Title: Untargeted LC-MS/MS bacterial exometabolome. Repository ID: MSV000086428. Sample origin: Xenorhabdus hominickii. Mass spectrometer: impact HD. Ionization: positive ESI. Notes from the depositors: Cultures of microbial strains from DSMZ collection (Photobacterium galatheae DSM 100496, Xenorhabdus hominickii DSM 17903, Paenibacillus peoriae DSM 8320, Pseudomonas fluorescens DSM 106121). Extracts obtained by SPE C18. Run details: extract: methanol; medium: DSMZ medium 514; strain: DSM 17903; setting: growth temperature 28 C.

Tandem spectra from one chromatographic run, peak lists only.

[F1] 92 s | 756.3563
<pre>
756.357 [100]
738.341 [13]
571.255 [17]
570.254 [60]
552.241 [21]
514.229 [12]
513.227 [39]
495.214 [23]
470.234 [12]
469.235 [47]
432.160 [10]
413.216 [16]
412.209 [62]
384.177 [11]
366.166 [13]
345.125 [10]
327.153 [13]
244.107 [29]
226.092 [19]
187.078 [46]
155.048 [15]
127.048 [10]
</pre>

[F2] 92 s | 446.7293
<pre>
446.730 [15]
361.690 [43]
352.144 [17]
339.152 [17]
312.152 [15]
285.173 [32]
255.121 [18]
226.093 [40]
200.075 [78]
171.045 [74]
169.064 [19]
159.042 [15]
155.046 [43]
143.081 [21]
143.045 [100]
141.066 [27]
132.028 [37]
127.047 [32]
102.011 [16]
86.047 [26]
86.012 [38]
70.013 [22]
</pre>

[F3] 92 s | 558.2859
<pre>
370.195 [20]
359.143 [16]
343.206 [18]
342.203 [65]
302.118 [19]
299.158 [17]
257.103 [83]
246.087 [48]
242.093 [21]
229.102 [23]
215.113 [24]
212.077 [16]
200.075 [68]
197.101 [23]
189.058 [100]
171.043 [18]
155.047 [54]
143.082 [25]
143.045 [18]
129.027 [22]
127.048 [25]
86.049 [17]
</pre>

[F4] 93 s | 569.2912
<pre>
569.290 [56]
457.201 [8]
456.202 [47]
381.198 [9]
353.205 [9]
343.151 [15]
302.118 [24]
287.125 [16]
286.121 [100]
268.108 [20]
245.092 [57]
244.106 [8]
227.115 [12]
199.114 [9]
189.058 [40]
171.044 [60]
155.047 [76]
143.045 [20]
132.026 [9]
127.047 [36]
86.010 [15]
70.012 [13]
</pre>

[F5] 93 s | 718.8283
<pre>
718.828 [48]
715.330 [25]
682.327 [20]
681.319 [60]
655.798 [24]
655.297 [86]
654.797 [100]
628.269 [33]
617.283 [17]
533.233 [25]
512.236 [24]
511.245 [60]
448.694 [20]
448.191 [18]
414.189 [64]
286.121 [17]
244.106 [78]
242.089 [18]
189.057 [18]
171.045 [22]
169.066 [16]
70.013 [18]
</pre>

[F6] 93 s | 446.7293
<pre>
446.727 [21]
362.189 [15]
361.688 [31]
313.168 [16]
312.150 [24]
285.174 [38]
268.108 [14]
255.122 [18]
226.096 [27]
200.076 [99]
171.044 [51]
169.064 [21]
159.044 [17]
155.048 [49]
143.082 [18]
143.045 [100]
141.064 [21]
132.028 [48]
127.047 [26]
86.048 [19]
86.012 [32]
70.013 [29]
</pre>

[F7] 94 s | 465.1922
<pre>
465.193 [10]
414.151 [5]
319.119 [14]
318.114 [100]
300.103 [6]
261.102 [8]
242.090 [7]
233.105 [10]
205.054 [19]
189.057 [20]
187.043 [5]
171.045 [55]
155.047 [8]
148.026 [8]
145.062 [5]
143.045 [33]
129.063 [7]
128.031 [6]
127.048 [8]
120.040 [39]
110.028 [6]
86.012 [44]
</pre>

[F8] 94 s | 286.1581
<pre>
270.993 [6]
229.130 [51]
184.122 [7]
183.118 [5]
166.092 [6]
166.065 [6]
165.033 [7]
155.048 [33]
152.024 [10]
143.082 [14]
129.061 [13]
128.048 [9]
127.047 [85]
120.040 [5]
110.028 [24]
98.930 [8]
86.013 [12]
84.032 [8]
83.013 [9]
72.029 [15]
71.017 [10]
70.013 [100]
</pre>

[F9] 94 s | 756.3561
<pre>
756.356 [100]
738.341 [10]
622.029 [11]
571.254 [19]
570.252 [77]
552.240 [22]
542.253 [10]
513.225 [35]
495.216 [16]
485.230 [13]
469.233 [37]
413.214 [15]
412.209 [55]
384.179 [18]
345.127 [11]
327.151 [13]
327.114 [11]
256.106 [11]
244.109 [28]
226.093 [16]
187.078 [45]
155.048 [24]
</pre>

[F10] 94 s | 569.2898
<pre>
569.289 [61]
457.206 [16]
456.201 [42]
343.147 [19]
325.174 [13]
302.117 [14]
287.124 [21]
286.122 [100]
268.108 [21]
266.131 [12]
245.092 [51]
227.114 [11]
189.058 [38]
171.045 [66]
156.051 [10]
155.047 [63]
143.047 [17]
142.013 [9]
132.026 [14]
127.047 [38]
86.012 [17]
70.013 [22]
</pre>

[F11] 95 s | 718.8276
<pre>
718.826 [83]
716.336 [21]
715.331 [18]
682.320 [31]
681.322 [95]
655.800 [38]
655.297 [95]
654.796 [100]
628.266 [33]
617.278 [21]
533.234 [25]
512.248 [32]
511.249 [100]
448.193 [32]
430.223 [24]
415.190 [22]
414.188 [99]
286.120 [17]
244.107 [90]
242.091 [16]
171.045 [23]
169.066 [16]
</pre>

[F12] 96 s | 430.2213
<pre>
261.106 [15]
260.104 [100]
173.061 [3]
172.048 [5]
171.045 [46]
159.044 [3]
156.050 [6]
155.047 [13]
147.041 [8]
143.082 [22]
143.045 [37]
132.027 [5]
128.049 [5]
127.048 [13]
86.049 [10]
86.012 [34]
70.013 [6]
</pre>

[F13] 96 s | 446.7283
<pre>
446.729 [13]
361.689 [25]
329.179 [10]
313.171 [15]
312.150 [16]
285.174 [44]
255.126 [11]
226.095 [15]
201.078 [12]
200.076 [100]
171.045 [30]
169.065 [13]
155.048 [32]
143.081 [21]
143.045 [70]
141.066 [22]
132.027 [48]
127.048 [15]
115.046 [12]
86.048 [16]
86.013 [24]
70.013 [11]
</pre>

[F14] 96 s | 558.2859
<pre>
370.197 [22]
359.146 [14]
342.200 [40]
268.145 [22]
258.106 [13]
257.104 [77]
246.086 [17]
229.107 [25]
212.078 [11]
200.075 [28]
197.099 [18]
189.058 [100]
186.058 [10]
171.044 [18]
169.101 [17]
155.048 [44]
143.081 [17]
143.045 [12]
129.027 [19]
127.048 [25]
86.049 [12]
86.012 [17]
</pre>

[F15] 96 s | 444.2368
<pre>
361.687 [6]
312.149 [20]
285.173 [17]
268.111 [7]
255.124 [16]
226.095 [12]
201.080 [6]
200.076 [89]
171.045 [29]
159.043 [8]
155.047 [37]
143.082 [24]
143.045 [100]
141.067 [11]
141.028 [7]
132.028 [38]
129.028 [7]
127.047 [19]
115.045 [23]
86.049 [21]
86.012 [19]
70.014 [22]
</pre>

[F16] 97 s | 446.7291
<pre>
446.730 [9]
361.690 [13]
313.170 [10]
312.150 [11]
286.175 [6]
285.174 [42]
255.123 [9]
226.094 [9]
201.079 [8]
200.075 [100]
171.046 [25]
169.065 [8]
155.047 [25]
143.082 [22]
143.045 [72]
141.066 [11]
132.027 [36]
127.048 [13]
115.045 [7]
86.048 [16]
86.012 [15]
70.013 [9]
</pre>

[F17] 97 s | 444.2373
<pre>
312.149 [14]
285.173 [23]
255.123 [17]
226.094 [14]
214.130 [8]
201.077 [11]
200.075 [86]
175.086 [7]
171.044 [25]
155.047 [27]
144.048 [12]
143.082 [31]
143.045 [100]
141.066 [15]
141.030 [11]
132.027 [45]
129.064 [8]
127.046 [20]
115.045 [26]
86.048 [26]
86.012 [19]
70.013 [12]
</pre>

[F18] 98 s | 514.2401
<pre>
512.266 [22]
399.180 [16]
392.673 [8]
357.148 [10]
286.122 [10]
260.106 [10]
245.109 [12]
244.107 [48]
229.093 [24]
227.078 [9]
189.057 [13]
187.079 [100]
187.044 [8]
173.061 [10]
171.046 [17]
156.048 [10]
155.048 [53]
145.023 [8]
129.065 [9]
127.047 [34]
86.012 [11]
70.013 [23]
</pre>

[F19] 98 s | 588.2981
<pre>
419.188 [22]
418.185 [100]
400.173 [31]
343.148 [23]
325.136 [18]
287.120 [11]
286.120 [9]
273.109 [10]
272.105 [57]
254.092 [13]
248.102 [13]
244.106 [15]
230.090 [11]
226.093 [9]
189.056 [10]
187.078 [18]
173.061 [21]
171.046 [43]
155.048 [19]
143.082 [11]
143.045 [17]
127.048 [10]
</pre>

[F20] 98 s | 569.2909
<pre>
569.291 [46]
457.204 [8]
456.201 [38]
353.208 [6]
343.147 [21]
302.119 [11]
287.125 [18]
286.121 [100]
284.140 [9]
268.109 [15]
266.127 [9]
245.091 [24]
227.115 [8]
199.117 [12]
189.058 [38]
183.121 [9]
171.045 [48]
155.047 [47]
143.047 [11]
127.047 [19]
86.012 [11]
70.013 [8]
</pre>

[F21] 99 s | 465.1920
<pre>
465.192 [12]
319.118 [18]
318.115 [100]
300.104 [5]
261.103 [9]
233.105 [11]
206.060 [3]
205.055 [26]
189.057 [12]
187.042 [5]
172.048 [6]
171.045 [46]
159.043 [4]
155.049 [4]
148.025 [11]
143.046 [32]
129.063 [4]
127.047 [5]
121.044 [5]
120.040 [43]
110.028 [5]
86.012 [43]
</pre>

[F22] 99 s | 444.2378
<pre>
313.169 [6]
312.151 [7]
285.174 [26]
255.121 [10]
226.096 [11]
201.078 [9]
200.075 [100]
183.119 [6]
171.045 [14]
169.065 [8]
159.044 [6]
155.048 [27]
144.048 [9]
143.082 [30]
143.045 [97]
141.066 [11]
132.027 [42]
127.048 [16]
115.045 [29]
86.048 [27]
86.012 [16]
70.013 [13]
</pre>

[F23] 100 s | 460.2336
<pre>
318.112 [21]
291.118 [12]
290.117 [100]
273.107 [9]
272.104 [45]
233.106 [5]
205.056 [5]
189.057 [13]
177.055 [18]
173.060 [6]
172.050 [7]
171.045 [54]
159.043 [28]
155.047 [8]
143.083 [29]
143.045 [47]
129.063 [5]
127.047 [6]
120.040 [21]
86.049 [7]
86.012 [51]
70.013 [6]
</pre>

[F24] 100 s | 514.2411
<pre>
514.240 [7]
512.270 [20]
458.196 [6]
399.180 [19]
343.156 [9]
286.121 [14]
268.109 [10]
245.107 [6]
244.107 [37]
229.094 [26]
226.094 [6]
215.113 [6]
189.058 [11]
188.082 [11]
187.079 [100]
173.060 [7]
171.045 [20]
155.047 [43]
143.045 [8]
129.063 [6]
127.048 [29]
70.012 [14]
</pre>

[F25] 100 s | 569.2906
<pre>
569.291 [54]
457.204 [13]
456.202 [48]
381.199 [7]
343.149 [26]
302.119 [12]
287.124 [17]
286.122 [100]
284.144 [6]
268.108 [19]
266.129 [6]
245.090 [23]
227.114 [9]
199.117 [9]
189.059 [49]
171.044 [52]
155.047 [53]
143.044 [11]
127.047 [26]
86.049 [7]
86.012 [8]
70.013 [12]
</pre>

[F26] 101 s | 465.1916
<pre>
465.191 [15]
319.118 [18]
318.114 [100]
300.103 [6]
261.102 [8]
233.105 [10]
205.055 [28]
189.057 [12]
187.043 [7]
172.048 [5]
171.045 [48]
148.025 [10]
144.048 [5]
143.045 [39]
130.012 [4]
129.062 [4]
127.047 [5]
121.042 [5]
120.040 [55]
114.013 [4]
110.028 [3]
86.012 [47]
</pre>

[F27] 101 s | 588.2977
<pre>
419.188 [23]
418.185 [100]
400.173 [24]
343.148 [22]
325.135 [15]
315.151 [10]
297.140 [10]
287.121 [11]
272.105 [56]
254.091 [19]
248.102 [10]
244.107 [12]
230.090 [12]
226.095 [10]
187.079 [13]
173.060 [13]
171.044 [37]
155.047 [12]
147.041 [11]
143.081 [11]
143.045 [12]
86.012 [10]
</pre>

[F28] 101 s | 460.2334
<pre>
318.114 [17]
291.119 [13]
290.117 [100]
273.106 [5]
272.105 [38]
205.054 [4]
189.058 [10]
187.043 [3]
177.056 [13]
173.060 [3]
172.049 [6]
171.082 [3]
171.045 [60]
159.043 [24]
155.048 [8]
143.081 [16]
143.046 [48]
127.047 [4]
120.040 [14]
102.011 [3]
86.049 [7]
86.012 [40]
</pre>

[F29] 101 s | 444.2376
<pre>
329.175 [11]
312.146 [16]
285.174 [15]
255.125 [13]
226.092 [21]
201.080 [11]
200.076 [95]
183.120 [8]
171.046 [18]
169.067 [8]
155.048 [45]
144.050 [15]
143.082 [36]
143.045 [100]
141.066 [11]
132.027 [59]
129.064 [12]
127.048 [23]
115.044 [22]
86.049 [25]
86.012 [26]
70.013 [27]
</pre>

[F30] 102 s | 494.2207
<pre>
360.125 [3]
336.141 [3]
190.061 [11]
189.059 [100]
171.046 [6]
159.043 [14]
155.048 [4]
131.043 [4]
129.064 [4]
127.048 [4]
121.043 [4]
120.040 [52]
86.012 [18]
</pre>

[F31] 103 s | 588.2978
<pre>
419.188 [23]
418.185 [100]
400.173 [27]
343.148 [24]
325.137 [15]
315.151 [10]
287.121 [12]
286.123 [8]
272.105 [54]
254.093 [19]
248.102 [12]
244.108 [12]
230.090 [10]
226.095 [9]
187.078 [9]
173.061 [17]
171.045 [40]
155.047 [13]
147.040 [13]
143.081 [15]
143.045 [12]
86.012 [11]
</pre>

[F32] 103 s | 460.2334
<pre>
318.115 [5]
291.120 [19]
290.117 [100]
273.109 [7]
272.105 [38]
189.058 [10]
177.057 [12]
173.061 [3]
172.047 [4]
171.044 [53]
159.043 [22]
143.081 [24]
143.045 [45]
127.046 [3]
120.040 [7]
86.049 [10]
86.012 [41]
70.012 [4]
</pre>

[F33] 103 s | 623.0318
<pre>
623.032 [100]
558.015 [27]
541.004 [9]
540.003 [79]
478.984 [4]
477.984 [32]
475.987 [17]
457.975 [5]
455.980 [13]
415.963 [12]
413.968 [11]
393.961 [17]
351.948 [5]
331.939 [6]
289.925 [6]
</pre>

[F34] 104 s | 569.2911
<pre>
569.291 [49]
466.191 [6]
457.207 [11]
456.201 [40]
381.203 [7]
381.164 [6]
353.204 [6]
343.148 [21]
302.117 [8]
287.125 [14]
286.122 [100]
268.107 [13]
245.091 [18]
227.115 [9]
199.116 [6]
189.058 [39]
171.044 [32]
155.047 [44]
143.045 [9]
127.048 [25]
86.012 [12]
70.013 [8]
</pre>

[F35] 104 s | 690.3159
<pre>
690.319 [100]
681.316 [34]
654.792 [15]
628.273 [17]
626.789 [40]
626.283 [46]
625.300 [14]
624.297 [25]
568.750 [14]
512.256 [15]
511.247 [34]
483.716 [14]
454.224 [37]
448.193 [29]
414.192 [22]
357.163 [27]
290.117 [24]
268.107 [14]
244.106 [56]
189.056 [17]
187.079 [46]
171.046 [24]
</pre>

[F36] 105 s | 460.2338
<pre>
291.119 [14]
290.117 [100]
273.108 [8]
272.104 [49]
189.058 [7]
177.056 [16]
173.060 [4]
172.047 [5]
171.045 [57]
159.044 [23]
155.047 [3]
144.086 [3]
144.049 [4]
143.082 [27]
143.045 [39]
120.025 [5]
86.048 [10]
86.012 [43]
</pre>

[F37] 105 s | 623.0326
<pre>
623.032 [100]
559.017 [4]
558.014 [26]
541.006 [8]
540.002 [74]
477.983 [29]
475.987 [16]
457.976 [5]
455.981 [12]
415.962 [10]
413.968 [9]
393.960 [15]
353.945 [5]
351.947 [6]
331.939 [8]
289.925 [4]
</pre>

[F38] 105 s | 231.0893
<pre>
172.044 [3]
169.054 [7]
168.048 [29]
167.041 [4]
159.065 [10]
158.063 [100]
157.054 [13]
156.047 [9]
154.031 [9]
146.024 [10]
144.043 [9]
143.037 [40]
130.026 [17]
118.024 [4]
</pre>

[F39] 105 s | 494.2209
<pre>
336.143 [4]
306.128 [3]
190.060 [9]
189.058 [100]
171.045 [5]
159.043 [12]
155.047 [6]
143.045 [3]
131.043 [6]
127.047 [4]
121.044 [7]
120.040 [50]
86.012 [17]
70.014 [3]
</pre>

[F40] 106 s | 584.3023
<pre>
584.307 [11]
418.185 [98]
400.173 [31]
343.148 [42]
325.136 [14]
287.122 [23]
286.121 [100]
283.122 [11]
272.105 [46]
254.092 [18]
248.102 [12]
244.107 [15]
230.090 [11]
189.058 [45]
187.079 [14]
173.061 [13]
171.080 [14]
171.044 [43]
155.047 [37]
143.081 [35]
127.047 [21]
86.012 [13]
</pre>

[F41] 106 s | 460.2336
<pre>
291.118 [13]
290.117 [100]
273.107 [7]
272.104 [41]
189.058 [8]
177.056 [13]
172.048 [6]
171.081 [3]
171.045 [56]
159.043 [24]
143.082 [24]
143.045 [40]
120.025 [5]
86.048 [7]
86.012 [36]
</pre>

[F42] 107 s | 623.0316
<pre>
623.032 [100]
558.014 [30]
541.008 [10]
540.003 [86]
478.983 [4]
477.984 [30]
475.987 [20]
455.979 [15]
415.962 [10]
413.967 [10]
393.960 [16]
351.947 [7]
331.939 [9]
289.926 [5]
</pre>

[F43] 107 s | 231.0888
<pre>
169.054 [5]
168.049 [23]
167.041 [6]
159.067 [9]
158.063 [100]
157.054 [12]
156.047 [11]
154.030 [11]
146.024 [6]
144.045 [12]
143.037 [42]
130.027 [18]
118.024 [4]
</pre>

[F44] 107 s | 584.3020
<pre>
418.184 [73]
400.173 [22]
343.148 [33]
325.135 [11]
287.123 [16]
286.122 [100]
272.105 [38]
254.092 [13]
248.104 [7]
244.106 [10]
230.089 [7]
226.094 [10]
189.058 [38]
187.078 [11]
173.062 [9]
171.081 [12]
171.045 [29]
155.047 [36]
147.041 [9]
143.082 [21]
143.045 [10]
127.047 [13]
</pre>

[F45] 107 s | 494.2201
<pre>
336.141 [4]
244.105 [3]
190.061 [12]
189.058 [100]
171.044 [3]
159.043 [9]
155.047 [6]
131.042 [4]
127.049 [4]
121.044 [8]
120.040 [65]
101.026 [4]
86.012 [18]
</pre>

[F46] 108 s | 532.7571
<pre>
497.279 [18]
447.734 [10]
447.231 [35]
446.730 [58]
362.185 [17]
361.689 [42]
361.160 [100]
343.146 [39]
339.151 [8]
272.104 [29]
230.091 [11]
226.095 [11]
191.073 [19]
173.062 [13]
171.045 [46]
169.066 [8]
159.043 [10]
143.044 [24]
141.067 [13]
127.046 [12]
127.011 [10]
86.012 [22]
</pre>

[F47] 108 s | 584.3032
<pre>
418.184 [69]
400.174 [22]
368.218 [10]
343.148 [37]
325.134 [11]
287.122 [24]
286.121 [100]
272.105 [49]
254.091 [17]
244.106 [11]
230.089 [11]
226.095 [11]
189.058 [52]
173.060 [16]
171.081 [16]
171.045 [38]
155.048 [43]
147.041 [10]
143.081 [27]
143.045 [9]
127.047 [22]
86.012 [12]
</pre>

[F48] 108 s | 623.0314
<pre>
623.032 [100]
558.014 [30]
541.005 [9]
540.003 [87]
477.983 [32]
475.985 [17]
457.976 [4]
455.980 [15]
415.964 [11]
413.968 [11]
393.960 [16]
351.945 [6]
331.939 [8]
289.926 [4]
</pre>

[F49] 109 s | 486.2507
<pre>
486.250 [15]
415.208 [6]
356.183 [9]
355.185 [32]
328.191 [11]
327.188 [74]
285.146 [8]
284.143 [42]
256.145 [44]
245.126 [7]
243.095 [9]
242.091 [98]
186.066 [9]
185.063 [53]
172.047 [8]
171.045 [100]
157.063 [35]
143.080 [12]
143.045 [16]
132.027 [28]
86.047 [11]
86.011 [15]
</pre>

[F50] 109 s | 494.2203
<pre>
360.126 [3]
336.142 [3]
190.060 [10]
189.058 [100]
171.046 [5]
159.043 [13]
155.046 [6]
143.045 [5]
131.042 [5]
127.048 [4]
121.042 [5]
120.040 [50]
86.012 [10]
</pre>

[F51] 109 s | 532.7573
<pre>
497.277 [35]
447.733 [14]
447.231 [47]
446.728 [100]
390.200 [14]
362.187 [25]
362.168 [19]
361.688 [63]
361.161 [94]
343.147 [35]
312.151 [14]
272.104 [22]
226.093 [14]
191.074 [19]
173.061 [16]
171.045 [69]
155.046 [20]
143.045 [34]
141.066 [15]
127.047 [16]
127.010 [14]
86.012 [24]
</pre>

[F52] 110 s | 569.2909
<pre>
569.293 [49]
457.208 [9]
456.203 [39]
381.203 [8]
353.206 [6]
343.148 [20]
302.117 [5]
287.124 [19]
286.122 [100]
272.104 [6]
268.109 [15]
266.129 [6]
245.091 [14]
227.116 [10]
199.117 [13]
190.060 [8]
189.059 [50]
171.045 [39]
155.047 [42]
127.048 [24]
86.013 [10]
70.012 [9]
</pre>

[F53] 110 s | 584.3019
<pre>
418.185 [56]
400.172 [20]
368.217 [8]
343.147 [31]
325.135 [10]
287.123 [21]
286.122 [100]
283.120 [9]
272.105 [36]
254.092 [13]
244.108 [8]
226.094 [9]
189.059 [49]
173.061 [10]
171.081 [18]
171.044 [31]
155.047 [37]
147.041 [10]
143.082 [26]
143.045 [8]
127.047 [18]
86.012 [8]
</pre>

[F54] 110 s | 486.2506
<pre>
486.252 [9]
415.209 [12]
356.186 [7]
355.184 [33]
328.191 [13]
327.188 [58]
285.147 [8]
284.143 [43]
257.150 [6]
256.144 [42]
245.127 [8]
243.094 [11]
242.091 [100]
185.062 [39]
171.045 [90]
157.064 [25]
157.028 [7]
143.081 [8]
143.045 [16]
132.027 [32]
86.048 [7]
86.012 [16]
</pre>

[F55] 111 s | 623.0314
<pre>
623.032 [100]
558.014 [28]
541.007 [10]
540.003 [78]
477.983 [28]
475.988 [17]
457.976 [4]
455.980 [15]
415.963 [10]
413.967 [9]
393.960 [14]
351.946 [6]
331.939 [6]
289.924 [4]
</pre>

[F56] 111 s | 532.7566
<pre>
497.279 [31]
447.729 [13]
447.232 [51]
446.729 [100]
390.701 [10]
390.200 [10]
362.190 [22]
361.689 [63]
361.159 [54]
343.149 [20]
339.150 [13]
272.104 [15]
255.124 [10]
226.093 [15]
191.073 [10]
173.023 [10]
171.045 [58]
169.064 [12]
155.046 [14]
143.045 [23]
141.064 [15]
86.012 [25]
</pre>

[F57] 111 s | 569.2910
<pre>
569.290 [56]
457.205 [10]
456.202 [48]
381.201 [7]
343.147 [18]
287.125 [19]
286.122 [100]
284.141 [9]
268.109 [14]
266.134 [9]
245.091 [13]
244.106 [6]
227.113 [8]
199.118 [7]
190.061 [6]
189.057 [47]
171.044 [37]
155.048 [43]
143.045 [10]
127.047 [25]
86.012 [8]
70.013 [9]
</pre>

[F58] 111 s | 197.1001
<pre>
197.100 [42]
173.954 [8]
169.102 [20]
155.940 [9]
154.040 [100]
153.030 [23]
152.971 [10]
150.934 [84]
142.918 [17]
141.102 [14]
134.958 [7]
132.920 [75]
124.072 [31]
116.945 [20]
100.032 [8]
98.930 [43]
98.014 [17]
90.900 [24]
72.885 [11]
72.030 [11]
70.906 [7]
70.013 [30]
</pre>

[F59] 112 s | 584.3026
<pre>
584.303 [7]
418.185 [34]
414.192 [7]
400.173 [13]
368.218 [9]
343.147 [26]
325.136 [9]
287.124 [18]
286.122 [100]
283.122 [9]
272.104 [27]
254.092 [9]
244.105 [7]
226.094 [10]
189.058 [51]
173.061 [7]
171.081 [13]
171.045 [20]
155.047 [35]
143.081 [25]
127.047 [23]
70.013 [7]
</pre>

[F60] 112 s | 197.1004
<pre>
197.100 [45]
173.952 [13]
169.101 [31]
155.045 [13]
154.039 [100]
153.031 [25]
150.934 [73]
142.918 [17]
141.101 [14]
134.959 [14]
132.920 [61]
124.072 [38]
116.945 [13]
111.942 [8]
100.031 [17]
98.930 [36]
98.015 [22]
90.901 [13]
72.886 [13]
72.030 [17]
70.906 [12]
70.013 [36]
</pre>
